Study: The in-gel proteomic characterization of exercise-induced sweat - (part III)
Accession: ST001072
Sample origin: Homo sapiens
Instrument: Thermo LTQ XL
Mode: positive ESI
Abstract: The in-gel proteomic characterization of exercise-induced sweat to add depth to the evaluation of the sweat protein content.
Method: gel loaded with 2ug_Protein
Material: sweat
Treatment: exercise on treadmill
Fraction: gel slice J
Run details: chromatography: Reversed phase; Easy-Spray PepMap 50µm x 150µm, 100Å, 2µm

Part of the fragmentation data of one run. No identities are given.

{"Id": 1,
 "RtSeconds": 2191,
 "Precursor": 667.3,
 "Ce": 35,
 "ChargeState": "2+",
 "peaks": [[419.0,22],[480.3,10],[480.9,4],[515.1,14],[524.1,100],[571.5,5],[580.7,13],[617.5,3],[635.4,5],[641.3,4],[649.7,14],[658.8,10],[699.5,21],[700.5,6],[836.5,17],[837.6,8],[1046.7,34],[1047.7,18]]}

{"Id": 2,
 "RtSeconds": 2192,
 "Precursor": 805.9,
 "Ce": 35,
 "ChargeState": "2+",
 "peaks": [[357.3,38],[367.4,6],[470.4,22],[555.2,8],[569.4,5],[573.4,7],[600.0,36],[685.0,4],[953.4,6],[1012.5,5],[1024.4,12],[1038.7,100],[1123.6,21],[1141.6,15],[1198.1,8],[1198.7,86],[1236.5,28],[1254.6,47]]}

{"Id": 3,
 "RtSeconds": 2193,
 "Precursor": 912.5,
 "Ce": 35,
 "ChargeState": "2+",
 "peaks": [[560.3,7],[629.3,6],[647.3,7],[699.4,12],[724.2,7],[742.3,5],[760.5,7],[780.8,7],[836.5,7],[1028.7,5],[1029.7,5],[1046.6,100],[1047.7,37],[1125.7,5],[1159.8,9],[1246.8,9],[1333.8,19],[1334.8,11]]}

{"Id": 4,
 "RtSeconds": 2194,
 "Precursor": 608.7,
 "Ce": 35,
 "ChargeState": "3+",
 "peaks": [[265.1,8],[377.8,7],[515.1,9],[520.3,8],[524.0,19],[565.7,18],[580.6,10],[591.3,8],[596.0,12],[597.3,9],[599.2,9],[624.0,12],[658.9,8],[667.5,31],[668.1,33],[724.4,39],[780.8,100],[828.5,6]]}

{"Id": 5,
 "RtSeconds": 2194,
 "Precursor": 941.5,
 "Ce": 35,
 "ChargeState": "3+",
 "peaks": [[357.4,100],[440.3,22],[470.5,54],[472.2,41],[542.5,31],[695.6,36],[711.6,38],[813.7,25],[826.2,21],[891.6,22],[900.3,24],[905.6,29],[906.4,28],[910.3,20],[919.9,23],[923.3,99],[924.5,34],[925.7,37]]}

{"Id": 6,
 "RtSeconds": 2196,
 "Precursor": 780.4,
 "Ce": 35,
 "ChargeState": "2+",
 "peaks": [[365.0,4],[383.2,5],[401.1,3],[496.4,4],[524.1,11],[667.7,21],[699.4,8],[700.4,3],[761.6,4],[762.7,11],[836.4,4],[861.5,4],[900.5,3],[1028.7,3],[1029.8,3],[1046.7,100],[1047.7,38],[1333.8,6]]}

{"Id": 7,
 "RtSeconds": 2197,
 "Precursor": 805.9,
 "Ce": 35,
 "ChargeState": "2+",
 "peaks": [[357.4,39],[367.2,8],[395.2,6],[470.4,22],[555.2,7],[573.4,7],[599.9,31],[684.9,6],[711.5,5],[953.4,5],[1024.4,11],[1038.7,100],[1123.4,26],[1141.7,14],[1181.8,5],[1198.7,92],[1236.5,26],[1254.6,46]]}

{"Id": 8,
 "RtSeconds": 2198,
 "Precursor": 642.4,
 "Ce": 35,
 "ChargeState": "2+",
 "peaks": [[288.3,19],[387.3,19],[502.4,99],[513.3,30],[533.4,57],[542.4,67],[584.3,34],[601.5,90],[683.4,44],[700.6,77],[764.4,23],[771.5,100],[782.5,59],[842.7,75],[955.7,45],[996.6,30],[1084.0,21],[1109.6,36]]}

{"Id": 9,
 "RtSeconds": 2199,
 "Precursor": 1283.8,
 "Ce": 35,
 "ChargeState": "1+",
 "peaks": [[387.3,20],[495.3,4],[502.4,3],[566.4,10],[584.3,4],[665.5,11],[683.3,7],[764.5,4],[771.6,5],[782.5,3],[842.6,4],[897.5,3],[955.7,4],[978.5,3],[1239.9,100],[1248.9,3],[1265.9,20],[1266.9,13]]}

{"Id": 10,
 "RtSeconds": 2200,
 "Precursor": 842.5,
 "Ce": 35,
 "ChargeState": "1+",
 "peaks": [[339.1,6],[352.3,5],[357.2,13],[387.3,100],[411.3,5],[438.3,14],[456.2,29],[485.4,9],[502.4,9],[510.4,7],[555.4,18],[569.2,11],[584.4,7],[668.4,5],[700.6,7],[807.6,6],[824.6,25],[825.6,39]]}

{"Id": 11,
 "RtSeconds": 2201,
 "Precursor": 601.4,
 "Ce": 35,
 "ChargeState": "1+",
 "peaks": [[175.2,5],[271.3,2],[314.2,3],[352.3,3],[357.3,3],[370.3,3],[387.4,100],[470.5,2],[583.5,4],[584.5,11],[591.5,7],[592.2,4]]}

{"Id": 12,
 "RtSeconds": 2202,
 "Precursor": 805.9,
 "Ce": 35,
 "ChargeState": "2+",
 "peaks": [[357.3,43],[367.2,8],[395.1,8],[470.3,21],[555.3,7],[569.5,4],[573.4,5],[599.9,33],[684.9,6],[711.6,4],[953.4,6],[1024.5,12],[1038.7,100],[1123.6,23],[1141.6,14],[1198.7,92],[1236.6,26],[1254.6,45]]}

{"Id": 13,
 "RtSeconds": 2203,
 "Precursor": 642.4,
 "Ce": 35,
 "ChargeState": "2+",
 "peaks": [[502.4,100],[513.3,29],[533.5,57],[542.5,68],[566.4,22],[584.5,31],[601.6,92],[665.4,22],[683.4,43],[700.6,78],[764.5,20],[771.6,98],[782.6,55],[842.6,79],[955.8,45],[996.7,32],[1083.7,23],[1109.7,34]]}

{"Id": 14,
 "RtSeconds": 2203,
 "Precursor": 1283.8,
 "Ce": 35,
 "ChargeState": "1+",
 "peaks": [[387.5,21],[502.4,4],[565.8,3],[566.5,9],[584.4,4],[665.3,11],[683.5,6],[764.6,5],[771.7,5],[842.6,4],[897.7,3],[955.7,5],[978.6,3],[1066.9,3],[1239.9,100],[1248.8,3],[1265.8,20],[1266.9,12]]}

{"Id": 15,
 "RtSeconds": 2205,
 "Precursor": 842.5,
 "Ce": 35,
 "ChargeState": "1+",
 "peaks": [[314.2,5],[339.2,7],[357.1,13],[387.4,100],[438.2,11],[456.4,24],[485.3,10],[502.4,10],[510.3,6],[524.4,5],[555.3,19],[569.5,11],[584.6,7],[668.4,6],[700.6,6],[807.6,7],[824.6,31],[825.6,36]]}

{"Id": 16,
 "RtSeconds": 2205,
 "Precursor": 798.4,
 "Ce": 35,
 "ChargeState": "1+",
 "peaks": [[343.3,4],[357.3,2],[456.2,2],[571.5,2],[597.6,3],[651.4,2],[669.4,100],[726.5,3],[753.5,5],[770.5,25],[779.6,3],[780.5,12],[781.5,11]]}

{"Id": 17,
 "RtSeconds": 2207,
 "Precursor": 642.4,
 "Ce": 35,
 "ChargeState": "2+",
 "peaks": [[288.2,19],[502.4,90],[513.4,28],[533.4,59],[542.4,71],[566.4,21],[584.3,40],[601.5,88],[665.4,22],[683.5,50],[700.6,82],[771.7,100],[782.5,56],[842.8,79],[955.7,46],[996.7,35],[1083.8,20],[1109.7,47]]}

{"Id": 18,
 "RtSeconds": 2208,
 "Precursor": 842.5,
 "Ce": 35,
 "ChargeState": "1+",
 "peaks": [[339.1,7],[357.2,12],[370.3,6],[385.2,6],[387.4,100],[410.3,6],[438.2,14],[456.2,30],[485.4,9],[502.3,9],[510.3,6],[555.3,20],[569.5,12],[584.6,6],[700.6,6],[807.6,7],[824.6,33],[825.6,41]]}

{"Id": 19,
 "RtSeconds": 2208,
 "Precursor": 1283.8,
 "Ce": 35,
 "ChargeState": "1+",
 "peaks": [[387.4,21],[495.4,3],[502.5,4],[566.4,11],[584.5,4],[665.5,9],[683.4,7],[764.5,4],[771.6,4],[782.6,3],[842.7,4],[879.5,3],[897.5,3],[955.7,4],[1239.9,100],[1248.9,3],[1265.9,20],[1266.9,13]]}

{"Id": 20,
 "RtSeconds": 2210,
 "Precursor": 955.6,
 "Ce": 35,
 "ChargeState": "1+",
 "peaks": [[387.4,100],[438.1,7],[452.2,12],[456.3,13],[470.2,12],[485.4,9],[502.5,12],[551.4,13],[555.2,11],[569.5,30],[584.6,8],[668.4,21],[682.4,12],[771.6,22],[920.7,13],[933.9,8],[937.7,43],[938.6,34]]}

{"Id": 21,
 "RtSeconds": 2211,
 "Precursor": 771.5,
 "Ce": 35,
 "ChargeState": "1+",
 "peaks": [[286.0,5],[352.3,5],[370.3,5],[385.2,28],[387.3,100],[399.3,5],[456.3,6],[466.3,5],[484.3,19],[485.5,10],[498.3,8],[502.5,8],[584.4,5],[669.4,42],[670.5,11],[736.6,6],[753.5,18],[754.6,34]]}

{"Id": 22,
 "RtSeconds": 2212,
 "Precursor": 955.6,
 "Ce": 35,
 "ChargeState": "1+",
 "peaks": [[387.4,100],[452.3,13],[454.4,9],[456.3,9],[470.5,14],[485.4,9],[502.4,10],[551.2,13],[555.5,10],[569.4,28],[668.4,22],[669.6,8],[682.5,9],[771.7,21],[914.8,17],[934.2,8],[937.8,34],[938.8,37]]}

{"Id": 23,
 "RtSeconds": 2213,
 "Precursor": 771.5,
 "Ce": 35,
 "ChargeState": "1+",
 "peaks": [[286.2,6],[314.1,5],[367.1,4],[385.2,25],[387.3,100],[439.3,4],[456.3,5],[484.3,20],[485.4,9],[498.4,8],[502.4,9],[584.6,6],[597.3,5],[669.4,39],[670.5,10],[736.5,7],[753.7,20],[754.7,29]]}

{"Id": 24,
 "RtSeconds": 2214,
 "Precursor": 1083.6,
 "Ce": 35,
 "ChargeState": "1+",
 "peaks": [[387.3,8],[679.6,2],[1048.6,2],[1065.2,2],[1065.8,54],[1066.8,100]]}

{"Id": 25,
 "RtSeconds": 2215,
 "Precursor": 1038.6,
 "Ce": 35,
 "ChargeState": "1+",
 "peaks": [[328.2,20],[357.3,29],[399.2,11],[452.3,20],[470.3,50],[480.4,11],[541.5,16],[551.3,23],[569.3,100],[593.4,18],[654.4,27],[664.4,25],[682.3,65],[711.7,25],[779.6,13],[826.5,33],[892.4,11],[1020.7,12]]}

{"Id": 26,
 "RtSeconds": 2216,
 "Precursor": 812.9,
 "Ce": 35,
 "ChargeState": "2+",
 "peaks": [[357.3,30],[367.3,6],[413.2,5],[464.2,6],[470.4,18],[569.4,6],[587.3,6],[606.9,28],[669.4,9],[768.6,5],[794.5,14],[795.5,10],[1038.7,100],[1137.5,19],[1155.7,11],[1212.8,84],[1250.6,16],[1268.7,32]]}

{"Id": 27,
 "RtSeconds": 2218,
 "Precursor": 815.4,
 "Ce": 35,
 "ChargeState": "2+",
 "peaks": [[357.4,30],[367.2,10],[385.2,3],[395.2,7],[413.2,5],[470.4,15],[592.3,7],[609.4,13],[1031.6,3],[1038.6,75],[1043.6,5],[1142.4,15],[1160.5,12],[1217.6,100],[1255.1,3],[1255.7,16],[1273.6,35],[1387.8,6]]}

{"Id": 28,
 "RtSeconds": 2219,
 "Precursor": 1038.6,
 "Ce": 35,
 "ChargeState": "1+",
 "peaks": [[328.2,18],[357.2,29],[452.2,21],[470.3,51],[480.2,12],[541.5,14],[551.3,24],[565.4,8],[569.3,100],[593.4,19],[637.4,8],[654.5,27],[664.4,28],[682.4,62],[711.6,27],[779.5,12],[826.6,33],[892.5,9]]}

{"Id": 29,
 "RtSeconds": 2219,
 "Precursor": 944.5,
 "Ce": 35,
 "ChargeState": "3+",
 "peaks": [[585.2,4],[669.4,7],[677.1,3],[781.4,4],[909.5,5],[917.7,8],[923.0,10],[923.7,100],[1069.6,5],[1082.3,8],[1090.9,5],[1168.6,6],[1188.7,4],[1252.7,4],[1281.8,5],[1352.8,6],[1452.0,6],[1453.0,4]]}

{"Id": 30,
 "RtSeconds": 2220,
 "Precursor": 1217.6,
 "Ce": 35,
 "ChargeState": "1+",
 "peaks": [[470.3,36],[507.3,19],[569.4,25],[631.3,22],[649.4,30],[711.5,33],[717.4,21],[730.3,37],[744.4,18],[748.3,74],[772.4,25],[816.4,24],[826.6,30],[833.5,17],[843.4,46],[861.4,100],[941.7,26],[1199.7,42]]}

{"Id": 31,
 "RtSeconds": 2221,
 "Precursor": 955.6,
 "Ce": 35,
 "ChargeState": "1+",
 "peaks": [[387.3,100],[452.2,12],[454.3,9],[456.1,12],[470.4,12],[485.4,9],[502.4,10],[524.3,8],[551.3,14],[555.3,12],[569.3,29],[668.5,18],[682.5,10],[771.6,20],[914.8,12],[920.7,12],[937.7,40],[938.7,39]]}

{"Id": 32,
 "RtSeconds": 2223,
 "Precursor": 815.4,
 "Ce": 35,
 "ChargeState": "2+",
 "peaks": [[357.3,30],[367.2,9],[385.3,4],[395.1,7],[413.3,5],[470.4,15],[592.3,6],[609.6,11],[694.3,3],[1031.7,3],[1038.7,74],[1043.5,7],[1142.5,17],[1160.6,12],[1217.7,100],[1255.7,17],[1273.6,37],[1387.9,7]]}

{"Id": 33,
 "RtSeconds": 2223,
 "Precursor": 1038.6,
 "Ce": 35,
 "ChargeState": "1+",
 "peaks": [[328.1,24],[357.2,29],[452.2,21],[470.3,57],[480.3,13],[541.5,16],[551.3,24],[565.3,10],[569.4,100],[593.4,17],[654.6,25],[664.5,31],[682.3,61],[711.7,28],[779.5,13],[826.5,37],[892.6,12],[1020.6,10]]}

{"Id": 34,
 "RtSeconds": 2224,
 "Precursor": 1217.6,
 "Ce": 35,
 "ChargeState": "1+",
 "peaks": [[470.3,36],[507.3,17],[569.5,29],[631.3,26],[649.3,26],[659.3,16],[711.6,36],[717.4,19],[730.3,33],[744.3,21],[748.4,72],[772.5,20],[816.6,17],[826.6,24],[843.4,44],[861.4,100],[941.7,24],[1199.8,32]]}

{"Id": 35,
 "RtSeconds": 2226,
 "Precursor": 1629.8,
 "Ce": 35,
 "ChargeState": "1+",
 "peaks": [[711.7,4],[748.2,2],[826.6,4],[972.3,4],[1025.6,2],[1043.5,9],[1142.5,7],[1160.7,2],[1255.2,3],[1255.9,4],[1273.7,4],[1387.6,4],[1501.1,4],[1532.1,2],[1611.2,16],[1612.0,100]]}

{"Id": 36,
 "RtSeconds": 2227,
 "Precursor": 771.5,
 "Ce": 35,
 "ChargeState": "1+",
 "peaks": [[271.4,5],[286.1,7],[370.4,5],[385.1,22],[387.4,100],[399.2,5],[456.5,5],[484.3,19],[485.4,11],[498.3,7],[502.5,9],[584.5,5],[597.4,6],[669.4,61],[670.5,18],[736.5,5],[753.6,18],[754.7,33]]}

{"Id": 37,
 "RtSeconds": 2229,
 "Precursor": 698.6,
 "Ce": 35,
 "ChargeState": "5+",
 "peaks": [[357.3,25],[470.4,24],[475.3,49],[520.1,29],[569.4,38],[640.5,32],[650.6,29],[712.0,55],[712.7,41],[741.6,30],[765.9,73],[770.4,100],[812.4,22],[813.2,48],[921.3,16],[944.9,18],[1020.5,16],[1038.8,19]]}

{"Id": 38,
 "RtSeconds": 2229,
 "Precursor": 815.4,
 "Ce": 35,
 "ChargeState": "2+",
 "peaks": [[357.3,31],[367.3,8],[395.2,6],[413.2,5],[470.4,17],[592.3,7],[609.4,15],[711.5,4],[1038.1,6],[1038.7,68],[1043.5,7],[1142.5,15],[1160.6,11],[1217.7,100],[1255.1,5],[1255.8,14],[1273.7,42],[1387.9,5]]}

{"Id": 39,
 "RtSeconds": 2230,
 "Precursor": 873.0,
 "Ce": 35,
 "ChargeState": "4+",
 "peaks": [[357.3,22],[711.9,54],[712.7,29],[737.5,22],[741.6,44],[765.9,59],[770.3,21],[808.4,84],[812.1,14],[813.0,61],[818.3,14],[855.1,20],[976.9,29],[1020.6,100],[1021.2,34],[1026.9,33],[1038.6,61],[1039.7,29]]}

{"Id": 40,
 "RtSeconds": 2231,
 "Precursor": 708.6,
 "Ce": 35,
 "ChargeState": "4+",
 "peaks": [[476.5,11],[527.0,12],[536.5,11],[577.5,13],[584.9,11],[627.7,12],[645.7,15],[665.7,21],[668.3,12],[686.5,15],[691.1,100],[693.8,12],[740.7,15],[776.4,15],[823.9,16],[832.6,21],[896.2,18],[937.4,15]]}

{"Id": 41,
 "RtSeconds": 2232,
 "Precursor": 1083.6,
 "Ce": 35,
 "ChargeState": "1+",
 "peaks": [[387.4,8],[679.5,2],[1048.8,3],[1065.8,55],[1066.8,100]]}

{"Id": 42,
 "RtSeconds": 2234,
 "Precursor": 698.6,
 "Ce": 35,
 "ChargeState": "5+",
 "peaks": [[357.3,23],[470.3,34],[475.2,50],[520.1,46],[569.5,39],[640.6,31],[650.6,48],[712.2,100],[741.7,30],[765.8,80],[770.3,76],[783.8,21],[789.7,19],[808.4,30],[813.0,58],[921.1,22],[944.9,25],[1038.8,21]]}

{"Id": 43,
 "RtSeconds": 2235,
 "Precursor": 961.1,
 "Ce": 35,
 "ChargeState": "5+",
 "peaks": [[456.6,31],[617.7,35],[685.2,59],[702.4,37],[798.4,48],[846.6,41],[892.0,31],[896.6,52],[903.1,54],[905.1,36],[917.8,43],[924.6,55],[930.2,61],[939.2,59],[943.0,100],[943.8,81],[1148.6,37],[1204.1,44]]}

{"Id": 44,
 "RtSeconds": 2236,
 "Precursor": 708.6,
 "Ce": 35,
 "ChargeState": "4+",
 "peaks": [[248.3,9],[480.6,9],[481.4,12],[579.3,16],[580.5,100],[594.9,23],[595.8,9],[605.0,8],[618.7,10],[642.9,8],[663.1,12],[665.4,15],[681.8,9],[688.0,15],[689.1,9],[690.6,38],[691.6,34],[699.2,16]]}

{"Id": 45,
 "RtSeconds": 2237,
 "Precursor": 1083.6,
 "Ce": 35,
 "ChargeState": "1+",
 "peaks": [[387.5,9],[1048.8,3],[1065.3,10],[1066.1,84],[1066.9,100]]}

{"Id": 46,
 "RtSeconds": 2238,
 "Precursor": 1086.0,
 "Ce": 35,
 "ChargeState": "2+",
 "peaks": [[387.3,5],[388.4,4],[956.8,3],[1049.8,3],[1050.8,2],[1067.8,72],[1068.8,100],[1069.8,10]]}

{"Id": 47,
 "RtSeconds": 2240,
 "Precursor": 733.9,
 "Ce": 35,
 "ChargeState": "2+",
 "peaks": [[537.1,6],[575.5,18],[579.4,16],[609.9,11],[612.0,7],[618.9,20],[620.5,11],[645.7,13],[650.7,11],[654.5,25],[659.6,55],[668.5,100],[707.5,7],[757.5,6],[822.5,6],[921.6,16],[1034.7,17],[1149.9,8]]}

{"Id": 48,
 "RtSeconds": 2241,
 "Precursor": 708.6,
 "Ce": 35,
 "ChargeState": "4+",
 "peaks": [[418.7,10],[480.3,9],[481.5,11],[513.1,10],[519.2,11],[527.5,9],[553.5,9],[579.4,31],[580.4,100],[586.7,11],[595.2,16],[663.3,16],[673.3,15],[680.5,11],[690.3,42],[691.3,38],[828.8,12],[1245.1,8]]}

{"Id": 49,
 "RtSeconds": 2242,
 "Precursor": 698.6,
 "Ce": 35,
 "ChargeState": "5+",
 "peaks": [[371.5,46],[470.4,36],[475.2,36],[491.2,49],[508.1,61],[553.3,38],[569.4,37],[664.4,34],[680.4,75],[681.4,88],[682.5,73],[683.9,42],[689.6,50],[765.5,100],[770.2,42],[813.0,57],[855.9,39],[920.6,43]]}

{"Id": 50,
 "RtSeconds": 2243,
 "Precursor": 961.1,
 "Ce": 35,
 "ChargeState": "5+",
 "peaks": [[572.4,48],[617.4,57],[657.4,40],[702.5,95],[770.2,40],[815.1,79],[846.3,49],[863.7,42],[897.3,40],[930.1,48],[933.8,44],[939.3,89],[940.1,100],[942.8,100],[943.6,97],[944.7,42],[946.2,64],[1203.8,99]]}

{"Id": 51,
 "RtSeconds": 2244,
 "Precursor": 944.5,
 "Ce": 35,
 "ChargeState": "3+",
 "peaks": [[535.6,3],[585.0,4],[641.7,4],[669.6,7],[677.2,4],[781.5,5],[917.7,8],[923.6,100],[1069.7,5],[1082.6,6],[1090.7,4],[1168.6,6],[1245.5,3],[1252.8,4],[1281.8,4],[1352.8,6],[1451.9,4],[1452.9,3]]}

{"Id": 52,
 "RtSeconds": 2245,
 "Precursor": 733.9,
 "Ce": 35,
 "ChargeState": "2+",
 "peaks": [[536.8,7],[554.7,6],[575.5,19],[579.4,15],[610.0,11],[618.9,21],[620.5,10],[645.6,12],[650.7,11],[654.5,28],[659.4,56],[668.5,100],[757.5,6],[822.5,7],[921.6,15],[973.6,8],[1034.7,16],[1149.7,10]]}

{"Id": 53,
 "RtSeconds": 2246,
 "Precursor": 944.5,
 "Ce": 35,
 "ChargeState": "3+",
 "peaks": [[585.2,5],[669.5,6],[677.2,4],[781.5,5],[909.6,4],[917.4,3],[918.0,5],[923.0,8],[923.8,100],[1069.7,4],[1082.4,8],[1090.7,4],[1168.7,5],[1245.6,4],[1252.7,3],[1352.9,5],[1452.0,5],[1453.0,3]]}

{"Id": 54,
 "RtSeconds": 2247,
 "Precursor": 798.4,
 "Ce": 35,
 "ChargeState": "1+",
 "peaks": [[343.3,4],[472.4,2],[571.5,2],[597.5,3],[651.5,3],[669.5,100],[726.6,3],[753.6,5],[770.5,27],[779.7,5],[780.6,13],[781.5,11]]}

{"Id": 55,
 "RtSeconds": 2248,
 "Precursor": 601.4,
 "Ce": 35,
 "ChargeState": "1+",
 "peaks": [[175.1,5],[271.3,3],[314.2,3],[352.3,3],[355.3,5],[357.3,2],[370.3,3],[375.3,5],[387.3,100],[436.4,5],[454.4,31],[582.8,2],[583.7,6],[584.6,9],[591.6,6]]}

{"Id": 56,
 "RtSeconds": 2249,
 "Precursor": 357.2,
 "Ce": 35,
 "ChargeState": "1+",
 "peaks": [[129.1,50],[130.1,43],[147.0,100],[183.2,67],[210.1,26],[211.0,70],[229.2,12],[242.4,16],[243.3,30],[244.3,10],[252.5,7],[260.3,21],[268.6,11],[269.3,15],[270.3,23],[311.1,7],[338.5,34],[339.3,74]]}

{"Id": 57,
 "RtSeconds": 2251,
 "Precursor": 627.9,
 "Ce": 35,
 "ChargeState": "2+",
 "peaks": [[247.1,28],[311.1,17],[375.3,57],[463.9,26],[488.4,23],[507.2,20],[545.4,14],[601.4,24],[619.0,42],[730.5,44],[749.4,19],[767.6,21],[843.6,16],[862.6,45],[880.5,92],[944.7,45],[1008.5,94],[1107.8,100]]}

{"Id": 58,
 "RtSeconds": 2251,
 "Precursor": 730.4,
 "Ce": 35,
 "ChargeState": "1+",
 "peaks": [[215.2,3],[242.2,10],[243.2,3],[356.1,7],[375.3,10],[466.4,5],[484.4,20],[488.4,11],[547.4,10],[555.5,3],[565.5,71],[583.5,66],[601.4,2],[694.5,2],[712.5,100]]}

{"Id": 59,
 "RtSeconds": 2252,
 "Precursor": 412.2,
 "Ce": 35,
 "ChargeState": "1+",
 "peaks": [[136.0,10],[265.2,92],[277.2,100],[283.2,3],[311.2,11],[365.2,4],[367.1,3],[368.3,3],[394.3,2]]}

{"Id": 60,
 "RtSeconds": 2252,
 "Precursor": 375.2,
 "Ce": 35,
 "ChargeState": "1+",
 "peaks": [[129.1,100],[148.1,13],[183.1,36],[210.3,5],[211.1,15],[228.1,63],[229.1,3],[247.2,75],[339.2,5],[340.3,2],[357.3,16],[358.3,36]]}

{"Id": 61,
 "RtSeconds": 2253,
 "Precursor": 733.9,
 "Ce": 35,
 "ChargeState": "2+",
 "peaks": [[567.5,12],[568.6,15],[575.3,25],[579.5,21],[586.5,14],[610.0,21],[619.1,34],[620.6,16],[645.7,16],[650.8,15],[654.7,36],[659.4,59],[668.4,100],[669.2,13],[715.6,78],[757.5,11],[921.6,17],[1034.5,24]]}

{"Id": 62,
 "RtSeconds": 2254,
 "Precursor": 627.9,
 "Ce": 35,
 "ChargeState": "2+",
 "peaks": [[247.1,31],[311.2,15],[375.2,63],[463.9,40],[488.4,34],[507.3,18],[545.4,17],[601.4,28],[619.0,53],[730.5,49],[749.4,24],[767.5,35],[843.6,24],[862.4,56],[880.5,99],[944.7,54],[1008.5,100],[1107.7,95]]}

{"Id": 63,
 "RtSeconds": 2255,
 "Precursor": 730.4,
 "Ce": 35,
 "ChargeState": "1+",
 "peaks": [[215.2,2],[242.2,10],[243.1,4],[356.2,6],[375.4,11],[466.3,5],[484.3,20],[488.5,10],[547.5,10],[555.6,2],[565.5,73],[583.5,64],[601.5,2],[694.5,2],[712.5,100]]}

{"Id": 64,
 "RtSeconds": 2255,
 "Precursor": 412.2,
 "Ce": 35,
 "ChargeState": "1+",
 "peaks": [[136.1,10],[265.1,90],[277.2,100],[283.2,3],[311.2,8],[365.2,3],[367.2,4],[368.3,2]]}

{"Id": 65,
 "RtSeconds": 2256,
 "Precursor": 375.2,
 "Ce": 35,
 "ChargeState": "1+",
 "peaks": [[129.1,100],[148.1,12],[183.1,35],[210.3,6],[211.2,15],[228.2,59],[229.2,2],[247.1,73],[339.2,5],[340.4,2],[357.3,15],[358.4,36]]}

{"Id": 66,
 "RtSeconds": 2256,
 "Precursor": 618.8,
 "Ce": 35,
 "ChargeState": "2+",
 "peaks": [[311.2,18],[326.3,14],[375.2,23],[454.7,24],[463.9,100],[479.4,14],[488.6,30],[507.3,17],[545.4,43],[551.4,42],[601.5,46],[712.6,21],[730.5,57],[843.7,13],[862.6,40],[926.6,26],[990.7,28],[1089.8,15]]}

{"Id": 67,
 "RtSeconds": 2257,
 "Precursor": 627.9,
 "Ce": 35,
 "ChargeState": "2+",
 "peaks": [[247.1,33],[311.1,16],[375.3,53],[464.0,27],[488.4,30],[507.1,15],[554.4,13],[601.5,23],[619.0,45],[730.5,41],[749.4,20],[767.5,32],[843.6,16],[862.4,53],[880.4,91],[944.6,50],[1008.5,100],[1107.7,92]]}

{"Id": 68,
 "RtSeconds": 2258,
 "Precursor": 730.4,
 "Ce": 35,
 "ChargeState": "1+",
 "peaks": [[242.2,9],[243.1,3],[356.3,5],[375.3,10],[466.2,5],[484.4,19],[488.5,10],[547.5,10],[555.5,2],[565.5,67],[583.5,67],[601.5,2],[712.5,100]]}

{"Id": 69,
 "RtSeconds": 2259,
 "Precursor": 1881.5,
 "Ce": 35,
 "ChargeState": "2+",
 "peaks": [[821.7,49],[868.7,75],[957.6,81],[1104.0,100],[1104.7,63],[1196.7,46],[1287.0,28],[1295.7,55],[1297.7,25],[1379.7,37],[1611.2,31],[1670.4,30],[1677.0,61],[1736.3,78],[1789.7,43],[1864.5,99]]}

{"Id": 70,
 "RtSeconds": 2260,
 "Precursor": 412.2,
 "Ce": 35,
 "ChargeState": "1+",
 "peaks": [[136.1,12],[265.2,96],[277.1,100],[283.2,3],[311.1,10],[365.2,3],[367.2,3],[368.3,3],[394.4,2]]}

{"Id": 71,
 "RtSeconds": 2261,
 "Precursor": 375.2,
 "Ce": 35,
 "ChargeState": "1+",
 "peaks": [[129.0,100],[148.1,10],[183.2,35],[210.3,6],[211.2,16],[228.2,63],[229.2,2],[247.1,73],[339.2,5],[340.2,3],[357.2,16],[358.2,34]]}

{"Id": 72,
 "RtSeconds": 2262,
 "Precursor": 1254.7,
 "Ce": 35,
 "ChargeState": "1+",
 "peaks": [[507.2,2],[552.3,3],[586.3,4],[620.4,2],[636.3,5],[699.4,6],[722.5,3],[731.5,2],[749.4,15],[767.4,11],[835.5,3],[862.5,19],[880.5,11],[1008.6,8],[1079.7,2],[1089.7,26],[1107.8,100],[1236.8,7]]}

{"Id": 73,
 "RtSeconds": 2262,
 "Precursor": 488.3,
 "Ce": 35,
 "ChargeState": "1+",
 "peaks": [[197.2,18],[225.1,3],[238.3,2],[242.1,100],[247.1,15],[256.2,10],[296.2,4],[323.3,22],[324.3,6],[341.2,81],[375.2,10],[384.2,2],[385.2,3],[452.4,3],[453.4,4],[470.4,10]]}

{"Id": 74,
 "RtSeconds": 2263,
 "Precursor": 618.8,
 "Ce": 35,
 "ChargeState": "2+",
 "peaks": [[375.4,16],[463.9,100],[479.3,16],[488.3,20],[545.5,34],[551.4,33],[590.3,20],[600.4,49],[601.5,60],[609.1,25],[610.1,14],[636.4,17],[730.6,46],[749.7,23],[843.7,15],[862.2,17],[926.7,13],[990.6,20]]}
